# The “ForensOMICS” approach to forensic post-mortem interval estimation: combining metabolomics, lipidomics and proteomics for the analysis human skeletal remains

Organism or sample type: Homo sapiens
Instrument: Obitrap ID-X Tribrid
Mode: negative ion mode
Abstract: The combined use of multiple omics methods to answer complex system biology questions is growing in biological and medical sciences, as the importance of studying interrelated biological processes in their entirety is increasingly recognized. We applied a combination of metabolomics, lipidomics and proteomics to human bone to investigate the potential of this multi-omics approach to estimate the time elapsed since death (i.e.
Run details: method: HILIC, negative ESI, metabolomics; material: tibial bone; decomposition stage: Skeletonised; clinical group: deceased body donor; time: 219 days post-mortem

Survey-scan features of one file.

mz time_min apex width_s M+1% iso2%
1186.630 3.64 3.0e4 6 - -
666.511 3.64 2.9e4 6 - -
1014.591 3.64 2.9e4 6 - -
602.444 3.65 1.3e5 10 35 -
748.521 3.65 7.3e4 7 54 -
1040.696 3.65 3.9e4 6 66 -
1160.615 3.65 3.8e4 9 - -
1103.691 3.65 3.1e4 7 58 -
1086.703 3.65 2.8e4 3 - -
777.496 3.66 1.6e5 6 40 -
1023.596 3.66 4.2e4 16 - -
520.848 3.66 4.1e4 7 - -
1075.579 3.66 3.8e4 7 - -
875.512 3.66 3.5e4 10 - -
1011.589 3.67 9.3e4 8 62 59
597.395 3.67 6.3e4 6 45 -
1029.589 3.67 4.3e4 6 - -
663.502 3.67 3.1e4 6 - -
439.091 3.68 9.5e4 7 22 27
772.374 3.69 8.5e4 27 - -
726.384 3.69 6.1e4 31 45 -
421.275 3.69 5.2e4 8 41 -
1076.580 3.69 3.7e4 6 - -
879.191 3.69 3.6e4 5 - -
684.447 3.69 3.3e4 6 - -
697.408 3.69 2.9e4 37 - -
523.362 3.69 2.8e4 7 - -
559.471 3.70 9.4e4 29 - -
955.189 3.70 2.9e4 4 - -
716.530 3.72 7.5e4 5 46 -
997.642 3.72 2.8e4 5 - -
663.402 3.73 4.0e4 6 - -
624.421 3.73 3.2e4 12 - -
956.190 3.73 2.9e4 5 94 -
989.627 3.75 3.3e4 6 68 -
1007.672 3.75 3.3e4 6 64 -
1149.611 3.76 1.4e5 8 87 -
354.279 3.76 1.3e5 6 32 -
642.434 3.76 1.3e5 6 40 -
778.411 3.76 4.6e4 5 - -
846.398 3.76 2.8e4 5 - -
487.414 3.77 6.2e4 8 38 -
509.455 3.77 5.3e4 13 46 -
794.515 3.77 2.9e4 7 - -
742.545 3.78 9.6e4 7 - -
710.423 3.78 6.0e4 6 44 -
440.315 3.78 4.8e4 5 28 -
531.424 3.78 4.8e4 7 - -
551.368 3.78 3.8e4 5 - -
835.613 3.78 3.2e4 6 - -
1151.616 3.79 4.2e4 7 - -
524.349 3.79 3.9e4 6 - -
763.480 3.79 3.9e4 6 46 -
712.484 3.80 6.6e4 8 - -
534.378 3.80 4.5e4 5 - -
585.233 3.80 4.4e4 5 37 -
631.222 3.80 3.5e4 4 - -
549.450 3.80 2.7e4 6 - -
809.471 3.81 6.4e4 7 - -
762.538 3.81 6.1e4 7 54 -
810.473 3.81 5.4e4 5 - -
534.236 3.81 4.1e4 5 - -
743.548 3.81 4.0e4 10 - -
605.334 3.81 3.4e4 14 - -
730.826 3.81 2.8e4 12 - -
837.501 3.81 1.5e5 5 55 24
1090.689 3.81 1.5e5 5 64 52
519.407 3.81 1.1e5 5 30 -
791.512 3.81 9.6e4 6 45 -
1100.718 3.81 5.4e4 6 91 -
535.383 3.81 4.6e4 9 - -
507.217 3.81 4.2e4 5 - -
449.398 3.81 3.2e4 4 - -
653.338 3.81 2.8e4 7 66 -
685.465 3.82 1.2e5 8 - -
380.294 3.82 8.9e4 6 32 -
1054.712 3.82 7.9e4 6 75 -
1117.708 3.82 5.2e4 6 65 -
459.325 3.82 3.3e4 4 44 -
632.454 3.83 1.4e5 6 35 -
451.339 3.83 1.2e5 19 - -
754.449 3.83 1.2e5 8 - -
505.331 3.83 8.6e4 5 41 -
557.503 3.84 9.2e4 8 - -
822.436 3.84 8.3e4 6 - -
423.325 3.84 4.1e4 5 - -
487.199 3.84 3.4e4 5 - -
712.316 3.86 6.6e4 8 43 -
890.423 3.86 5.5e4 8 - -
738.425 3.86 3.5e4 9 - -
703.450 3.86 3.4e4 6 - -
1102.624 3.86 2.8e4 8 - -
550.484 3.86 2.7e4 32 - -
753.535 3.87 1.2e5 6 53 23
644.328 3.87 9.7e4 8 41 -
821.492 3.87 9.1e4 6 37 -
555.362 3.87 5.8e4 4 - -
755.453 3.87 5.4e4 7 - -
875.574 3.87 4.8e4 4 - -
745.427 3.87 4.6e4 6 - -
957.685 3.87 4.2e4 6 67 -
780.303 3.87 4.1e4 8 - -
1075.890 3.87 4.1e4 6 - -
558.506 3.87 4.1e4 8 - -
425.398 3.87 4.0e4 8 - -
1197.610 3.87 4.0e4 6 85 -
716.443 3.87 3.6e4 7 - -
655.388 3.87 3.4e4 14 - -
958.410 3.87 3.3e4 6 - -
1033.847 3.87 3.2e4 7 - -
628.303 3.87 3.2e4 6 - -
600.464 3.87 2.8e4 3 - -
642.540 3.87 2.8e4 6 - -
534.282 3.87 2.8e4 18 - -
723.490 3.87 2.7e4 9 - -
1083.634 3.88 1.3e5 6 72 24
409.367 3.88 1.1e5 13 - -
554.359 3.88 9.3e4 7 - -
411.382 3.88 6.8e4 7 35 -
743.430 3.88 4.8e4 5 - -
625.550 3.88 3.7e4 8 - -
775.487 3.88 3.4e4 6 - -
488.321 3.88 3.0e4 32 39 -
469.259 3.89 1.4e5 5 20 57
1176.626 3.89 3.4e4 15 - -
1100.625 3.90 8.3e4 8 70 -
368.258 3.90 6.8e4 5 35 -
722.487 3.90 5.1e4 8 - -
827.494 3.90 5.0e4 5 43 -
398.305 3.90 4.5e4 7 - -
809.432 3.90 4.3e4 8 58 -
513.347 3.90 4.3e4 5 - -
767.535 3.90 3.1e4 3 - -
511.363 3.90 3.1e4 9 - -
865.522 3.90 2.9e4 7 - -
568.456 3.90 2.8e4 6 - -
635.534 3.91 5.6e4 7 57 -
561.417 3.91 4.6e4 4 - -
442.240 3.91 4.5e4 6 38 109
683.491 3.91 2.8e4 9 - -
774.536 3.92 8.9e4 7 - -
452.268 3.92 8.1e4 4 30 62
1175.623 3.92 5.7e4 12 - -
566.246 3.92 5.3e4 6 49 71
410.370 3.92 3.8e4 13 - -
646.855 3.92 2.8e4 6 - -
989.606 3.93 9.5e4 7 78 -
1103.600 3.93 8.0e4 7 64 -
1073.878 3.93 6.6e4 6 86 -
452.342 3.93 3.9e4 17 - -
715.625 3.94 1.2e5 11 56 17
1068.643 3.94 7.0e4 6 - -
1099.621 3.94 6.4e4 13 - -
1003.644 3.94 5.6e4 6 68 -
829.711 3.94 5.5e4 11 58 -
689.517 3.94 4.1e4 7 63 -
715.124 3.94 3.7e4 5 - -
383.145 3.94 3.7e4 4 - -
787.664 3.94 3.7e4 12 63 -
729.502 3.94 3.6e4 5 - -
806.623 3.94 2.8e4 6 - -
441.356 3.95 1.0e5 6 30 -
586.449 3.95 8.0e4 7 38 -
1078.632 3.95 7.1e4 9 83 -
1149.590 3.95 5.2e4 5 79 -
775.539 3.95 4.7e4 6 - -
779.550 3.95 4.1e4 8 - -
468.329 3.95 3.2e4 18 - -
1117.636 3.95 2.9e4 6 - -
716.124 3.95 2.7e4 5 - -
682.488 3.96 5.4e4 11 - -
473.362 3.96 3.2e4 6 - -
731.329 3.96 2.8e4 5 - -
1163.627 3.97 1.0e5 8 79 38
568.402 3.97 1.0e5 12 53 -
519.326 3.97 5.5e4 12 - -
623.415 3.97 5.0e4 29 - -
1015.623 3.97 4.4e4 5 - -
1129.618 3.97 3.8e4 6 75 -
394.274 3.97 3.2e4 8 - -
587.313 3.97 3.0e4 14 - -
1189.643 3.97 2.9e4 10 - -
765.479 3.97 2.8e4 5 - -
1076.668 3.98 4.5e4 18 - -
727.387 3.99 3.6e4 9 - -
757.514 3.99 3.1e4 8 - -
446.261 3.99 2.8e4 28 - -
472.239 4.00 2.8e4 31 - -
433.333 4.01 5.1e4 4 - -
523.378 4.01 5.0e4 5 - -
691.453 4.01 3.6e4 7 - -
1007.672 4.01 2.8e4 11 - -
603.388 4.02 4.9e4 5 37 -
688.390 4.02 3.8e4 26 - -
655.435 4.03 1.3e5 7 - -
423.309 4.03 8.8e4 6 - -
425.304 4.04 6.0e4 6 34 -
745.611 4.04 4.1e4 6 59 -
1109.650 4.04 3.9e4 18 - -
1089.621 4.05 5.7e4 6 - -
